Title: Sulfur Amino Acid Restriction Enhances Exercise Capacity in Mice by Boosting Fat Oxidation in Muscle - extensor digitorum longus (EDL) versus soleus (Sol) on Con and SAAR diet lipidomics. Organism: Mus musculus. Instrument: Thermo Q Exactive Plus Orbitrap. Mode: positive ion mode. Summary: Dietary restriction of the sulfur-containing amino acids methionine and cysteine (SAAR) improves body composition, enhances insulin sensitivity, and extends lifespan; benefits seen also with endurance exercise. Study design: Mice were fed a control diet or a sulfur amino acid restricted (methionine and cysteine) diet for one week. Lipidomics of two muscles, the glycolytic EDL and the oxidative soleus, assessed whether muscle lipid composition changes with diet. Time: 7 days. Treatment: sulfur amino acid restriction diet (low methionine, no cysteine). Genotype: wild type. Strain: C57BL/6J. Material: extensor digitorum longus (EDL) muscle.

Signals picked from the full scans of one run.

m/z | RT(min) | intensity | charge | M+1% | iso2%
790.693 | 18.78 | 3.0e7 | 1 | 55 | 15
837.522 | 18.81 | 1.2e7 | 1 | 44 | 9
872.770 | 18.81 | 3.0e6 | 1 | 59 | -
840.707 | 18.85 | 4.8e6 | 1 | 60 | -
394.222 | 18.85 | 2.5e6 | - | - | -
338.342 | 18.88 | 7.9e6 | 1 | 24 | -
655.495 | 18.88 | 3.2e6 | 1 | 40 | 9
358.201 | 18.88 | 3.2e6 | - | - | -
376.212 | 18.88 | 2.3e6 | 1 | 23 | -
816.708 | 18.92 | 5.0e7 | 1 | 55 | 16
898.786 | 18.92 | 3.3e6 | 1 | 62 | -
740.677 | 18.95 | 3.0e6 | 1 | 52 | 12
804.708 | 18.97 | 3.8e6 | 1 | 54 | -
766.692 | 19.02 | 2.1e7 | 1 | 54 | 15
924.802 | 19.02 | 2.9e6 | 1 | 57 | -
842.723 | 19.04 | 5.8e7 | 1 | 58 | -
792.708 | 19.09 | 9.3e7 | 1 | 55 | 16
866.723 | 19.09 | 7.5e6 | 1 | 60 | -
830.723 | 19.09 | 5.8e6 | 1 | 57 | -
862.786 | 19.11 | 5.0e6 | 1 | 57 | 16
848.770 | 19.11 | 3.6e6 | 1 | 57 | -
868.739 | 19.13 | 6.6e7 | 1 | 58 | -
874.785 | 19.13 | 9.7e6 | 1 | 63 | -
950.817 | 19.13 | 2.6e6 | 1 | 69 | -
871.747 | 19.13 | 2.5e6 | 1 | 16 | -
818.724 | 19.18 | 2.2e8 | 1 | 56 | 17
892.739 | 19.18 | 1.6e7 | 1 | 62 | -
888.801 | 19.20 | 1.1e7 | 1 | 66 | 19
865.553 | 19.22 | 4.6e6 | 1 | 44 | 11
856.738 | 19.22 | 4.2e6 | 1 | 65 | 21
894.754 | 19.25 | 6.3e7 | 1 | 64 | -
900.801 | 19.25 | 1.2e7 | 1 | 63 | -
918.754 | 19.27 | 1.8e7 | 1 | 67 | -
849.693 | 19.27 | 2.6e6 | 1 | 59 | 18
844.739 | 19.29 | 3.1e8 | 1 | 58 | 18
914.817 | 19.29 | 1.6e7 | 1 | 66 | 20
880.717 | 19.29 | 1.3e7 | 1 | 70 | 21
806.723 | 19.29 | 8.0e6 | 1 | 52 | 14
926.817 | 19.34 | 1.4e7 | 1 | 69 | -
768.707 | 19.34 | 1.0e7 | 1 | 49 | 17
870.755 | 19.39 | 3.4e8 | 1 | 60 | 20
832.739 | 19.39 | 1.4e7 | 1 | 58 | 17
944.770 | 19.39 | 1.1e7 | 1 | 61 | -
875.709 | 19.39 | 2.5e6 | 1 | 59 | 19
794.723 | 19.41 | 8.8e7 | 1 | 55 | 15
940.832 | 19.41 | 1.6e7 | 1 | 62 | 23
864.803 | 19.41 | 8.4e6 | 1 | 53 | 18
954.847 | 19.41 | 8.2e6 | 1 | 63 | -
850.786 | 19.43 | 3.9e6 | 1 | 64 | 23
686.608 | 19.43 | 3.0e6 | 1 | 44 | 8
952.832 | 19.46 | 1.3e7 | 1 | 61 | -
876.801 | 19.48 | 1.7e7 | 1 | 62 | -
978.848 | 19.48 | 5.1e6 | 1 | 74 | -
968.770 | 19.48 | 3.0e6 | 1 | 63 | -
549.488 | 19.48 | 2.7e6 | 1 | 37 | 10
820.739 | 19.50 | 3.0e8 | 1 | 57 | 17
896.770 | 19.50 | 2.6e8 | 1 | 64 | 21
890.817 | 19.50 | 2.6e7 | 1 | 61 | 20
858.754 | 19.50 | 1.6e7 | 1 | 57 | 17
904.831 | 19.50 | 1.3e7 | 1 | 66 | 19
966.848 | 19.50 | 9.2e6 | 1 | 69 | 22
980.864 | 19.50 | 4.3e6 | 1 | 72 | 24
925.805 | 19.50 | 2.4e6 | - | - | -
902.816 | 19.57 | 2.2e7 | 1 | 61 | -
846.755 | 19.60 | 5.6e8 | 1 | 60 | 19
920.770 | 19.60 | 4.1e7 | 1 | 64 | -
916.832 | 19.60 | 4.0e7 | 1 | 66 | 20
930.847 | 19.60 | 2.2e7 | 1 | 64 | 21
884.769 | 19.60 | 9.6e6 | 1 | 62 | -
808.739 | 19.62 | 5.5e6 | 1 | 57 | 15
573.488 | 19.64 | 2.5e6 | 1 | 37 | -
928.832 | 19.67 | 2.9e7 | 1 | 63 | -
946.785 | 19.67 | 1.7e7 | 1 | 69 | -
872.771 | 19.69 | 6.8e8 | 1 | 60 | 20
942.848 | 19.69 | 4.4e7 | 1 | 66 | 21
956.863 | 19.71 | 2.4e7 | 1 | 65 | 20
954.848 | 19.71 | 1.9e7 | 1 | 69 | -
834.755 | 19.71 | 1.5e7 | 1 | 52 | 17
796.739 | 19.76 | 2.7e7 | 1 | 56 | 15
866.819 | 19.76 | 2.9e6 | 1 | 65 | 20
898.786 | 19.78 | 5.1e8 | 1 | 62 | 22
968.864 | 19.78 | 2.5e7 | 1 | 69 | 24
982.879 | 19.78 | 1.1e7 | 1 | 75 | 26
860.770 | 19.80 | 2.6e7 | 1 | 59 | 17
980.864 | 19.80 | 8.8e6 | 1 | 69 | -
927.820 | 19.80 | 4.2e6 | - | - | -
822.755 | 19.83 | 2.4e8 | 1 | 57 | 17
892.834 | 19.83 | 2.5e7 | 1 | 64 | 19
906.846 | 19.83 | 1.2e7 | 1 | 68 | 21
878.817 | 19.83 | 1.2e7 | 1 | 58 | 17
886.786 | 19.87 | 2.1e7 | 1 | 61 | 19
549.488 | 19.87 | 3.8e6 | 1 | 43 | -
922.785 | 19.90 | 5.0e7 | 1 | 67 | -
904.832 | 19.90 | 2.5e7 | 1 | 63 | -
714.639 | 19.90 | 4.3e6 | 1 | 52 | 12
848.771 | 19.92 | 6.0e8 | 1 | 58 | 18
918.848 | 19.92 | 5.2e7 | 1 | 64 | 20
932.863 | 19.92 | 2.8e7 | 1 | 65 | 21
948.801 | 19.94 | 1.4e7 | 1 | 66 | -
575.503 | 19.94 | 6.2e6 | 1 | 42 | 6
810.755 | 19.94 | 2.7e6 | 1 | 55 | 20
874.787 | 19.99 | 8.0e8 | 1 | 60 | 20
944.864 | 19.99 | 5.5e7 | 1 | 69 | 23
930.848 | 19.99 | 3.6e7 | 1 | 67 | -
958.879 | 19.99 | 3.1e7 | 1 | 60 | 20
912.801 | 19.99 | 3.6e6 | 1 | 56 | 25
577.519 | 19.99 | 2.6e6 | - | - | -
946.843 | 19.99 | 2.3e6 | 1 | 68 | -
924.800 | 20.01 | 2.2e7 | 1 | 60 | -
956.864 | 20.04 | 2.9e7 | 1 | 66 | -
836.771 | 20.04 | 8.3e6 | 1 | 59 | 19
601.519 | 20.06 | 4.9e6 | 1 | 40 | -
900.802 | 20.11 | 5.8e8 | 1 | 62 | 21
970.879 | 20.11 | 3.1e7 | 1 | 70 | 23
984.896 | 20.11 | 1.2e7 | 1 | 68 | 26
862.786 | 20.13 | 2.5e7 | 1 | 60 | 19
982.879 | 20.13 | 1.2e7 | 1 | 73 | -
928.828 | 20.13 | 9.5e6 | 1 | 61 | -
894.849 | 20.18 | 1.1e7 | 1 | 67 | 20
880.833 | 20.18 | 5.4e6 | 1 | 66 | 20
824.771 | 20.20 | 1.2e8 | 1 | 57 | 18
926.816 | 20.20 | 3.8e7 | 1 | 65 | -
888.802 | 20.20 | 2.8e7 | 1 | 64 | 19
850.787 | 20.25 | 4.6e8 | 1 | 59 | 19
906.848 | 20.25 | 2.0e7 | 1 | 61 | 28
551.504 | 20.25 | 5.0e6 | 1 | 36 | 8
920.864 | 20.27 | 3.4e7 | 1 | 66 | 22
577.519 | 20.27 | 7.8e6 | 1 | 44 | 7
932.864 | 20.29 | 2.7e7 | 1 | 70 | -
914.817 | 20.29 | 7.6e6 | 1 | 66 | -
876.802 | 20.34 | 5.4e8 | 1 | 62 | 20
946.880 | 20.34 | 3.9e7 | 1 | 65 | 22
960.894 | 20.34 | 2.1e7 | 1 | 63 | 20
950.817 | 20.34 | 1.0e7 | 1 | 70 | -
958.880 | 20.36 | 1.9e7 | 1 | 69 | -
603.535 | 20.38 | 4.7e6 | 1 | 42 | 9
972.895 | 20.41 | 2.1e7 | 1 | 70 | 22
986.910 | 20.41 | 8.5e6 | 1 | 68 | 24
838.786 | 20.41 | 2.8e6 | 1 | 56 | 18
902.818 | 20.43 | 3.9e8 | 1 | 64 | 22
984.897 | 20.45 | 9.0e6 | 1 | 76 | -
952.831 | 20.45 | 4.2e6 | 1 | 73 | -
864.803 | 20.50 | 1.0e7 | 1 | 59 | 17
928.833 | 20.52 | 5.8e7 | 1 | 65 | 29
666.619 | 20.55 | 5.8e6 | 1 | 46 | 10
369.351 | 20.55 | 4.9e6 | 1 | 27 | 5
890.818 | 20.57 | 1.7e7 | 1 | 63 | 20
954.849 | 20.62 | 3.5e6 | 1 | 70 | -
852.802 | 20.66 | 4.1e7 | 1 | 60 | 18
916.833 | 20.66 | 1.1e7 | 1 | 68 | 21
934.880 | 20.69 | 3.6e6 | 1 | 68 | 27
878.818 | 20.73 | 9.7e7 | 1 | 62 | 21
948.896 | 20.73 | 3.4e6 | 1 | 67 | 23
960.896 | 20.76 | 5.6e6 | 1 | 68 | -
904.834 | 20.80 | 9.1e7 | 1 | 66 | 24
986.912 | 20.80 | 3.8e6 | 1 | 69 | 32
974.912 | 20.80 | 2.5e6 | 1 | 66 | 23
933.866 | 20.83 | 2.5e6 | - | - | -
932.858 | 20.90 | 8.3e6 | - | - | -
806.570 | 20.94 | 7.6e6 | 1 | 52 | -
